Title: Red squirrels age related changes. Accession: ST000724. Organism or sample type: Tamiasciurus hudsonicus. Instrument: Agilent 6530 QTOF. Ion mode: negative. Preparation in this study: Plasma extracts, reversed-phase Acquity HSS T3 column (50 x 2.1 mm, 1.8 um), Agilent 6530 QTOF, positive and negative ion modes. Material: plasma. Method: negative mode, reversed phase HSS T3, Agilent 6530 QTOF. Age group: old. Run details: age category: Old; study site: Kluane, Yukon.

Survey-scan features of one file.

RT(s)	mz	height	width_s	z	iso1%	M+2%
581	248.096	4.0e3	8	1	17	-
581	265.075	2.4e3	10	-	-	-
583	175.097	6.3e3	6	1	14	-
583	267.124	1.6e3	5	-	-	-
586	179.042	1.5e3	10	-	-	-
586	189.113	8.1e3	5	1	12	-
587	230.082	1.6e3	5	-	-	-
590	245.143	2.6e3	5	-	-	-
591	203.128	1.7e3	6	-	-	-
591	317.116	1.5e3	5	1	19	44
592	217.108	5.4e3	5	1	13	-
592	247.154	1.8e3	5	-	-	-
606	335.208	1.7e3	5	-	-	-
607	281.083	2.5e3	6	1	30	-
607	523.218	1.8e3	7	-	-	-
607	533.168	1.5e3	5	-	-	-
608	598.272	1.5e3	4	-	-	-
609	562.297	7.3e3	4	1	34	12
610	327.146	2.0e3	4	-	-	-
611	317.116	1.7e3	4	-	-	-
612	189.113	8.0e3	5	1	10	-
613	159.102	2.0e3	5	-	-	-
615	187.097	2.8e3	7	1	13	-
615	143.107	1.9e3	5	-	-	-
619	213.074	1.5e3	7	-	-	-
624	243.124	1.5e3	6	-	-	-
627	299.106	1.6e3	4	-	-	-
629	242.944	1.5e3	69	-	-	-
633	245.138	1.8e3	9	-	-	-
633	261.134	1.7e3	5	-	-	-
634	210.040	1.7e3	5	-	-	-
634	238.073	1.8e3	4	-	-	-
634	210.043	1.8e3	5	-	-	-
635	269.150	3.0e3	5	-	-	-
639	203.128	9.0e3	5	1	14	-
639	339.875	2.0e3	8	-	-	-
639	201.113	1.6e3	6	-	-	-
640	247.022	8.5e3	6	1	10	-
640	236.993	5.7e3	7	1	12	40
640	135.045	4.0e3	6	1	14	-
640	381.059	3.8e3	4	1	27	-
640	264.012	2.6e3	6	-	-	-
640	339.877	1.5e3	6	-	-	-
640	341.873	1.8e3	5	-	-	-
646	525.235	2.7e3	5	1	29	-
646	187.097	2.6e3	6	-	-	-
647	207.836	3.2e3	109	-	-	-
650	487.306	2.2e3	6	1	37	46
651	189.113	1.6e3	5	-	-	-
651	782.383	1.5e3	3	1	30	-
651	205.839	3.8e3	108	-	-	-
652	313.130	5.2e3	5	1	17	-
652	349.106	9.5e3	6	1	16	35
652	359.135	9.4e3	5	1	23	-
653	350.108	1.6e3	6	-	-	-
653	200.996	1.5e3	22	-	-	-
654	343.087	2.8e3	11	-	-	-
655	363.181	1.8e3	5	-	-	-
655	159.103	1.5e3	6	-	-	-
656	267.037	2.0e3	5	-	-	-
656	441.153	1.4e3	5	-	-	-
657	397.185	6.7e3	4	1	22	-
657	247.155	4.1e3	5	1	13	-
657	419.166	3.0e3	4	1	22	-
657	349.936	2.0e3	5	-	-	-
657	267.040	1.6e3	7	-	-	-
657	223.075	4.4e3	4	1	16	43
657	311.962	4.2e3	5	1	15	59
657	245.056	3.4e3	5	-	-	-
657	277.066	3.4e3	6	1	11	-
657	125.097	2.7e3	5	-	-	-
657	347.939	2.2e3	5	-	-	-
657	271.050	2.1e3	6	-	-	-
657	276.993	2.0e3	5	-	-	-
657	413.151	1.7e3	4	-	-	-
657	164.836	1.6e3	15	-	-	-
658	162.839	4.8e3	21	-	-	-
658	276.995	1.8e3	4	-	-	-
658	160.842	4.8e3	15	-	-	-
658	333.154	2.2e3	8	1	21	-
660	333.158	1.6e3	5	-	-	-
662	309.904	1.5e3	5	-	-	-
663	149.060	3.9e3	5	-	-	-
663	311.900	1.5e3	6	-	-	-
666	207.050	1.6e3	7	-	-	-
666	231.123	3.4e3	5	-	-	-
668	245.139	4.8e3	5	-	-	-
672	437.146	2.0e3	29	1	36	-
672	242.944	1.6e3	13	-	-	-
673	219.846	1.6e3	13	-	-	-
674	359.171	2.2e3	6	1	18	-
674	277.108	2.1e3	5	-	-	-
674	209.834	1.5e3	49	-	-	-
675	271.117	2.1e3	5	-	-	-
677	171.102	9.1e3	8	1	12	-
678	502.238	7.8e3	5	1	30	11
679	413.166	2.7e3	10	1	22	-
680	509.239	2.1e3	5	1	34	-
681	423.203	1.9e3	5	1	33	-
682	249.032	3.0e3	13	1	18	-
687	277.109	3.5e3	6	1	17	-
690	309.102	6.0e3	12	-	-	-
690	242.944	1.5e3	28	-	-	-
694	173.118	4.9e3	5	-	-	-
695	243.123	1.0e4	5	1	12	-
697	201.114	2.9e3	10	1	21	-
697	445.191	2.2e3	10	1	28	-
697	201.112	3.4e3	6	1	18	-
698	266.101	8.4e3	5	1	15	-
698	234.090	4.0e3	6	1	17	46
698	256.072	3.8e3	5	1	14	37
698	257.819	3.4e3	158	-	-	-
698	397.231	1.7e3	5	1	30	-
699	525.235	3.5e3	5	1	31	-
700	427.179	2.3e3	9	1	25	-
701	345.155	3.6e3	6	1	27	-
703	327.091	5.7e3	10	-	-	-
703	243.124	5.6e3	5	1	14	-
704	203.129	6.0e3	6	-	-	-
704	215.868	1.5e3	68	-	-	-
706	509.240	8.8e3	5	1	29	14
706	359.171	2.0e3	6	1	30	-
708	273.170	3.0e3	5	1	17	-
711	311.150	2.0e3	5	-	-	-
713	427.166	1.4e3	4	-	-	-
714	242.946	1.4e3	32	-	-	-
715	261.090	1.8e3	5	-	-	-
715	227.088	2.4e3	4	-	-	-
716	229.109	2.5e3	5	-	-	-
717	345.156	2.0e3	6	-	-	-
719	245.139	3.4e3	6	1	16	-
720	427.180	2.7e3	9	-	-	-
721	443.191	3.7e3	6	1	22	-
722	359.128	7.6e3	4	1	26	-
722	243.123	7.2e3	5	1	12	-
723	544.283	1.5e3	5	-	-	-
724	325.128	1.5e3	6	-	-	-
725	389.124	4.9e3	5	1	22	-
726	347.150	4.7e3	6	1	24	-
727	527.248	1.8e3	7	1	34	-
728	441.178	1.7e3	6	-	-	-
734	273.170	7.3e3	5	1	19	-
737	527.250	3.3e3	5	1	35	15
739	225.111	3.9e3	7	-	-	-
739	199.097	6.5e3	5	1	18	-
743	509.240	3.7e3	5	1	34	-
745	341.127	1.9e3	7	-	-	-
746	213.113	3.5e3	6	-	-	-
747	171.102	3.4e3	5	1	17	-
747	271.153	1.8e3	3	1	21	-
748	527.250	3.5e3	5	-	-	-
751	423.166	3.5e3	6	1	24	-
752	518.232	2.5e3	4	1	34	-
753	241.108	1.9e3	5	-	-	-
757	345.156	5.3e3	6	1	17	-
758	243.124	1.5e3	5	-	-	-
758	171.102	6.1e3	5	1	10	-
758	341.126	1.9e3	6	-	-	-
760	180.973	2.4e3	118	-	-	-
761	541.265	2.6e3	5	-	-	-
763	511.255	3.1e3	5	1	35	-
763	273.170	3.1e3	5	1	18	-
764	525.236	1.5e3	7	1	28	-
767	507.223	5.1e3	5	1	35	-
767	207.931	1.6e3	186	-	-	-
769	459.187	1.6e3	6	-	-	-
772	511.255	7.0e3	5	1	31	-
773	229.144	2.3e3	6	-	-	-
776	509.239	4.4e3	5	1	27	-
777	157.087	7.0e3	5	1	8	-
777	385.170	3.5e3	13	1	23	-
777	219.847	1.6e3	103	-	-	-
778	171.102	2.4e3	5	-	-	-
780	173.118	9.0e3	5	1	13	-
780	201.113	3.9e3	6	1	11	-
780	273.170	4.1e3	6	-	-	-
781	236.096	2.6e3	15	-	-	-
785	423.201	2.0e3	5	1	29	-
785	413.174	1.9e3	5	1	21	35
788	579.245	1.5e3	4	1	28	-
788	507.224	4.2e3	5	1	37	-
789	331.151	3.0e3	5	1	21	-
790	445.206	2.3e3	6	1	27	-
790	385.186	6.1e3	5	1	21	14
792	220.101	2.4e3	16	-	-	-
792	537.234	3.9e3	5	1	34	11
795	219.846	1.7e3	25	-	-	-
795	265.851	1.6e3	114	-	-	-
796	200.129	1.5e3	6	-	-	-
797	227.092	2.2e3	7	-	-	-
800	213.113	3.8e3	5	1	12	-
804	178.977	2.7e3	441	-	-	-
804	219.848	1.8e3	8	-	-	-
804	185.118	1.5e3	7	-	-	-
804	115.076	4.6e3	5	1	9	-
805	229.109	2.4e3	4	-	-	-
805	190.928	1.9e3	146	-	-	-
806	427.166	1.5e3	4	-	-	-
807	441.176	5.5e3	6	1	23	-
807	130.948	2.0e3	62	-	-	-
